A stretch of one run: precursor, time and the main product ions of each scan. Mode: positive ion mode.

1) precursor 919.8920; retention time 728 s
686.6297, 9
685.6022, 16
678.4724, 9
677.4568, 26
659.4587, 12
592.4044, 15
591.4022, 26
531.3593, 15
504.3725, 8
441.4024, 9
429.3880, 9
262.1937, 8
261.1943, 22
259.2113, 10
259.1397, 12
258.1663, 16
257.1620, 100
227.0054, 11

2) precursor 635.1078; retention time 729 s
632.9596, 7
631.6752, 7
631.5952, 8
617.7361, 7
599.1783, 7
569.5947, 20
567.1548, 12
516.1407, 7
499.1458, 12
433.1274, 12
431.1204, 61
363.1017, 51
295.0781, 7
271.1484, 10
227.0610, 100
214.2166, 6
160.0464, 14
159.0388, 40

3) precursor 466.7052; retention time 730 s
464.7494, 38
464.5274, 53
464.4577, 36
464.3976, 46
464.0068, 92
463.5206, 67
398.3372, 36
330.3240, 39
306.7652, 35
266.0887, 100
227.0596, 86
172.1991, 35
130.0439, 50

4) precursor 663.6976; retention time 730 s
661.7828, 100
608.6870, 10
607.6821, 16
601.7339, 26
551.6003, 21
549.5980, 13
496.5056, 16
495.5020, 37
490.5614, 15
489.5504, 19
440.4135, 9
439.4145, 35
431.1275, 12
383.3276, 13
227.0607, 27
225.1829, 25
207.1668, 10
161.1352, 13

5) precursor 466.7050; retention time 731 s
465.0004, 38
464.7452, 31
464.5342, 100
464.4526, 35
464.4032, 48
463.9997, 81
463.4982, 62
450.6785, 39
428.4893, 42
427.4928, 47
402.1393, 67
383.3453, 39
379.3264, 30
353.4055, 30
266.0919, 57
246.2176, 33
227.0654, 35
215.1933, 36

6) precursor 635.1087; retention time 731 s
612.2070, 13
591.7656, 12
570.5953, 12
569.5918, 13
499.1406, 20
433.1286, 12
432.1236, 19
431.1208, 77
381.3799, 12
363.1010, 85
353.3793, 11
299.1191, 14
295.0789, 17
229.0627, 12
227.0590, 100
192.2289, 13
182.8154, 12
159.0397, 81

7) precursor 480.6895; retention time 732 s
478.7501, 24
478.0016, 21
477.5514, 16
442.5062, 20
441.5105, 100
433.9489, 19
403.7852, 19
385.3508, 16
377.4253, 18
369.0810, 19
343.3803, 16
343.3122, 18
294.0870, 18
227.0616, 38
217.1862, 18
212.7911, 16

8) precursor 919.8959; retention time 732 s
678.6250, 19
677.6235, 41
660.6044, 16
659.6019, 29
593.5466, 12
592.5472, 32
591.5456, 100
573.5234, 8
559.5032, 16
532.4960, 16
531.4939, 24
515.4946, 10
504.4895, 7
503.4834, 16
477.4904, 8
476.4877, 7
257.2209, 7
227.0605, 11

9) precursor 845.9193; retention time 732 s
843.9896, 25
843.9118, 24
842.9771, 20
786.9746, 41
785.9629, 33
735.8502, 20
733.8339, 50
538.1697, 20
431.1217, 26
417.4979, 28
297.2403, 30
280.2228, 62
279.2211, 100
261.1970, 23
234.2061, 28
233.1906, 24
217.1885, 21
205.0868, 20

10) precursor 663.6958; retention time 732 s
661.7825, 100
661.7319, 16
607.6794, 17
595.6888, 14
551.6006, 31
549.6020, 12
496.5000, 20
495.5039, 38
491.4543, 14
489.5452, 16
439.4132, 31
431.1211, 13
383.3256, 26
378.3694, 12
363.0997, 15
227.0615, 37
225.1873, 27
207.1628, 24

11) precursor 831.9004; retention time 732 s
828.8511, 26
719.8130, 40
701.1696, 20
685.7498, 22
619.8539, 20
480.7383, 33
391.4779, 20
363.1024, 24
295.0845, 22
288.2961, 20
283.2190, 21
275.2304, 22
267.2064, 21
227.0637, 32
219.0204, 33
173.1616, 100
165.0910, 19
159.0449, 19

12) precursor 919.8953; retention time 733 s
678.6336, 12
677.6226, 46
660.6038, 11
659.6091, 15
609.5631, 7
593.5498, 11
592.5484, 45
591.5448, 100
560.5092, 8
559.5018, 17
545.5151, 5
531.4946, 23
515.4947, 6
504.4930, 9
503.4863, 9
477.4941, 8
476.4876, 5
227.0572, 5

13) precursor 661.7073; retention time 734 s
659.8206, 32
659.7809, 38
658.8193, 100
601.7332, 33
567.1738, 23
525.5428, 27
437.4273, 42
377.3715, 35
337.3571, 21
306.1794, 21
295.0813, 22
257.0786, 24
242.2208, 26
227.0592, 24
225.1835, 76
199.0746, 22
167.1486, 26
130.0491, 25

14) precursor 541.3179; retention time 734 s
538.8616, 29
538.8151, 32
507.5439, 37
503.7340, 35
502.7341, 100
492.7986, 24
482.7439, 22
402.1477, 25
327.3676, 24
305.1250, 21
301.2039, 36
299.2007, 22
271.1097, 33
270.1265, 22
266.0881, 34
241.2120, 23
199.0971, 22
184.9775, 22

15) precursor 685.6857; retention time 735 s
683.8471, 6
683.7627, 100
682.9063, 4
672.1880, 4
652.2184, 4
608.6368, 4
494.7959, 6
485.0992, 4
468.5623, 5
448.1186, 4
431.1177, 4
341.1914, 4
337.3859, 5
296.2482, 4
266.0945, 6
227.0616, 10
223.1310, 4
171.2181, 4

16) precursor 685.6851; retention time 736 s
683.7628, 100
669.9301, 4
597.1817, 5
596.1704, 5
582.5782, 5
567.1663, 4
551.5971, 5
547.2164, 4
496.5066, 4
449.5314, 4
448.1188, 4
431.1386, 8
227.0603, 13
214.2514, 5
201.0538, 4
188.1556, 4
157.0614, 4
122.1527, 4

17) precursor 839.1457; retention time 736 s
771.2199, 10
730.1883, 8
703.2022, 32
635.1882, 23
567.1632, 32
499.1759, 10
432.1216, 10
431.1210, 57
402.1303, 14
363.1013, 39
295.0788, 9
279.2223, 8
250.8207, 8
227.0602, 100
160.0563, 10
159.0390, 12
123.1424, 8
115.1271, 8

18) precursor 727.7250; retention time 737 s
726.0234, 5
725.7780, 5
703.7921, 5
687.7749, 6
686.7702, 33
685.9068, 5
685.7662, 100
595.6554, 5
593.1038, 7
490.7049, 6
455.4929, 5
253.0828, 5
253.0036, 5
213.2184, 7
199.1870, 5
175.0813, 5
157.0589, 6
122.1519, 5

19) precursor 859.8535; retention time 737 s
857.9991, 32
636.2399, 27
601.7772, 24
594.4950, 24
584.1590, 26
575.8146, 26
568.2123, 29
479.2038, 23
470.1440, 37
442.5074, 25
441.5125, 62
331.3808, 24
313.2691, 23
308.2237, 23
293.0982, 29
227.0600, 100
211.1628, 25
133.0571, 31

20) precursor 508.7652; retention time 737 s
506.8067, 54
505.7672, 65
466.7259, 100
441.5113, 99
438.4763, 41
437.3975, 34
423.4122, 34
419.4284, 33
395.4145, 41
379.3693, 30
340.1483, 33
311.3556, 34
303.2470, 34
289.3044, 34
213.2184, 35
159.0833, 39
121.1582, 30
111.0926, 33

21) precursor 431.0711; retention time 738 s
429.5233, 16
429.4742, 5
429.4423, 4
415.4567, 10
363.1010, 15
361.3403, 4
295.0822, 10
265.3002, 5
229.0627, 6
228.0579, 5
227.9916, 5
227.0605, 100
215.1992, 5
191.2233, 5
161.1788, 4
159.0408, 12
149.0907, 4
106.1414, 4

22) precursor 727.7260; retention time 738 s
725.1092, 13
687.8282, 12
687.7700, 22
686.7675, 77
685.7655, 100
664.7216, 12
592.2744, 12
584.1646, 13
479.4696, 14
473.7123, 11
431.1242, 18
389.0405, 12
337.0973, 11
321.0137, 14
283.1289, 12
202.0484, 11
165.0043, 14
125.1583, 14

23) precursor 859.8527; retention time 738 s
745.8798, 27
726.1815, 27
722.3356, 29
590.1257, 29
585.3197, 25
581.5746, 25
495.7913, 25
473.1277, 24
441.5366, 28
441.4990, 28
431.1251, 41
402.1282, 34
363.1020, 40
360.4184, 24
295.0727, 28
266.0931, 29
227.0621, 100
107.8771, 30

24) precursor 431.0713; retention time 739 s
429.4536, 3
429.4146, 4
415.4526, 5
371.3488, 4
363.0931, 7
361.3639, 4
321.0104, 4
297.2429, 4
295.0760, 4
228.1030, 4
227.0604, 100
225.1964, 4
162.1254, 4
159.0398, 14
147.0419, 4
130.0506, 4
48.9115, 4

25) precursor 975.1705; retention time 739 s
975.1708, 23
972.2045, 12
839.2396, 32
771.2258, 24
742.2806, 9
704.2256, 10
703.2045, 29
567.1699, 15
499.1557, 13
495.8080, 17
494.8023, 33
431.1258, 16
363.0988, 41
333.2493, 10
295.0811, 17
227.0609, 100
223.1194, 9
159.0459, 12

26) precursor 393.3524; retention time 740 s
391.3822, 37
391.3398, 23
389.3829, 20
362.3677, 30
353.3278, 18
351.4186, 26
325.1716, 25
318.6935, 21
264.2643, 21
257.1920, 23
257.0887, 18
227.0593, 33
225.1818, 20
189.1702, 21
159.0391, 100
156.1575, 20
151.1052, 23
121.0489, 25

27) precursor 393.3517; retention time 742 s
391.4457, 36
391.3975, 55
391.3708, 22
367.3751, 22
345.2893, 27
335.0512, 23
333.6537, 22
325.1861, 23
309.2527, 20
266.3231, 26
259.1161, 23
227.0618, 100
220.1331, 31
171.1562, 20
159.0405, 66
135.1503, 21
112.1148, 22

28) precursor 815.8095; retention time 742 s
805.3151, 31
760.8833, 31
732.5586, 28
683.8459, 33
592.5618, 34
581.1633, 37
543.2087, 28
541.1743, 28
500.1602, 31
448.1136, 47
447.1178, 31
431.1190, 56
295.0797, 49
266.0852, 27
228.0674, 40
227.0584, 100
214.2344, 31
159.0445, 30

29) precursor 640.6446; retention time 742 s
638.9961, 97
638.8647, 62
637.8514, 79
570.6028, 69
569.5960, 90
553.5612, 96
545.1804, 69
520.8413, 71
421.1122, 64
363.1072, 62
331.3309, 100
299.2750, 68
287.2910, 62
189.2196, 64
186.1765, 61
159.0372, 67
140.1756, 65
130.0577, 96

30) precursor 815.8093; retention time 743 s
744.0724, 25
742.2170, 26
595.5328, 24
577.0533, 23
548.0919, 23
543.0606, 24
526.5403, 26
462.3501, 38
459.3126, 24
419.0269, 28
407.4005, 29
376.0224, 29
269.1732, 26
266.0246, 44
227.0057, 100
216.1943, 23
201.0002, 23
150.1631, 34

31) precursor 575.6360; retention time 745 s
573.4250, 44
573.3251, 91
540.8601, 37
508.3405, 49
464.3454, 36
464.3037, 64
463.2997, 88
399.2619, 41
377.2172, 35
368.9996, 46
364.2294, 44
352.1761, 36
351.1736, 100
312.1932, 38
275.1083, 35
265.9607, 36
226.9502, 37
129.9926, 44

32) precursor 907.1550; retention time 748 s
905.5767, 28
904.5706, 44
903.5652, 36
770.8472, 30
702.8588, 26
635.8539, 15
634.8710, 19
591.2792, 15
566.8887, 39
466.5184, 14
431.9075, 17
430.9114, 31
363.9300, 15
362.9241, 49
294.9422, 21
265.9632, 14
227.9528, 29
226.9502, 100

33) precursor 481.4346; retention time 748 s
478.5101, 52
443.3046, 30
442.2962, 66
441.2993, 100
436.4851, 30
430.9238, 30
395.4348, 33
345.0158, 43
343.9079, 31
323.0988, 33
265.9676, 31
259.2796, 34
244.1995, 48
226.9420, 29
214.0905, 36
188.0955, 36
158.9629, 38
147.1161, 29

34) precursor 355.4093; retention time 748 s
353.3132, 86
353.2366, 96
353.1541, 100
349.7110, 92
285.1464, 73
284.9314, 71
228.0537, 76
220.1156, 86
217.0882, 88
158.9594, 90

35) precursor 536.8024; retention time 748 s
535.2689, 33
535.2344, 53
533.3698, 41
494.5249, 59
492.5474, 52
471.8112, 30
458.9523, 32
362.9171, 51
336.8263, 35
318.7925, 30
280.8783, 35
270.3137, 53
265.9606, 64
254.2780, 31
230.9325, 35
226.9499, 100
210.1231, 30
129.9867, 75

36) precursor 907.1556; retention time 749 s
905.5752, 16
904.5774, 47
903.5573, 39
838.8356, 19
770.8502, 45
703.8810, 12
703.8715, 13
702.8651, 55
635.8875, 12
634.8759, 53
566.8918, 11
498.8981, 13
495.5680, 15
494.5661, 26
362.9275, 56
265.9579, 10
226.9512, 100
158.9630, 32

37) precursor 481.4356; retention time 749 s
479.5318, 65
479.3052, 44
479.2660, 50
479.2312, 51
467.7827, 40
461.2980, 48
447.0665, 49
442.2993, 60
441.2908, 100
404.3040, 35
368.8128, 34
352.2833, 35
349.1939, 41
343.2513, 36
316.0448, 36
256.2591, 69
226.9450, 62
184.9782, 36

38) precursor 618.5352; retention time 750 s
580.2842, 12
579.2823, 46
578.2926, 37
577.2855, 57
523.2193, 24
522.2310, 37
521.2251, 72
362.9256, 11
335.0660, 40
334.0699, 10
333.0663, 100
317.0536, 45
316.0560, 16
315.0567, 83
299.0281, 12
226.9477, 16
191.1412, 13
122.0974, 12

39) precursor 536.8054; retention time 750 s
535.1744, 36
535.1284, 45
534.5762, 37
533.3898, 40
532.8890, 46
507.2918, 44
494.5323, 56
490.8180, 41
489.8072, 38
471.7895, 50
469.9400, 55
333.9510, 56
330.8455, 37
318.8456, 46
284.3353, 50
284.2929, 100
265.9622, 89
129.9849, 68

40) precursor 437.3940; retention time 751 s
435.7412, 64
435.2929, 63
435.2346, 57
435.2056, 86
434.2940, 57
375.2454, 71
373.1553, 66
372.8094, 61
300.9749, 69
271.1329, 61
264.1728, 53
252.8698, 56
233.9146, 51
216.9152, 77
200.1093, 100
188.0982, 73
149.0193, 56
127.1095, 59

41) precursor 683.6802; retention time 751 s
681.5610, 52
680.5803, 43
656.9101, 41
613.3347, 100
548.8499, 53
524.2380, 43
515.8973, 42
475.9045, 38
466.5441, 38
352.7840, 41
313.1436, 48
306.1650, 42
297.2753, 39
226.9514, 68
216.9240, 43
199.0916, 44
197.9701, 42
158.9648, 63

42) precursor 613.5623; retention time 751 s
611.3123, 54
609.5339, 34
577.3390, 35
577.2863, 100
570.2899, 33
544.5601, 37
542.8248, 36
521.2246, 52
391.1766, 39
333.0608, 85
315.0541, 58
299.0425, 39
283.2745, 34
281.9331, 34
257.9228, 34
191.1424, 40
129.9905, 32
122.0964, 64

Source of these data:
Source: Cyanobacteria
Mass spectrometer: maXis
Preparation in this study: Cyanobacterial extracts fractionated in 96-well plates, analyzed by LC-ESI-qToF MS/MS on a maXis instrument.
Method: LC-ESI-qToF MS/MS, maXis
Data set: Cyanobacteria
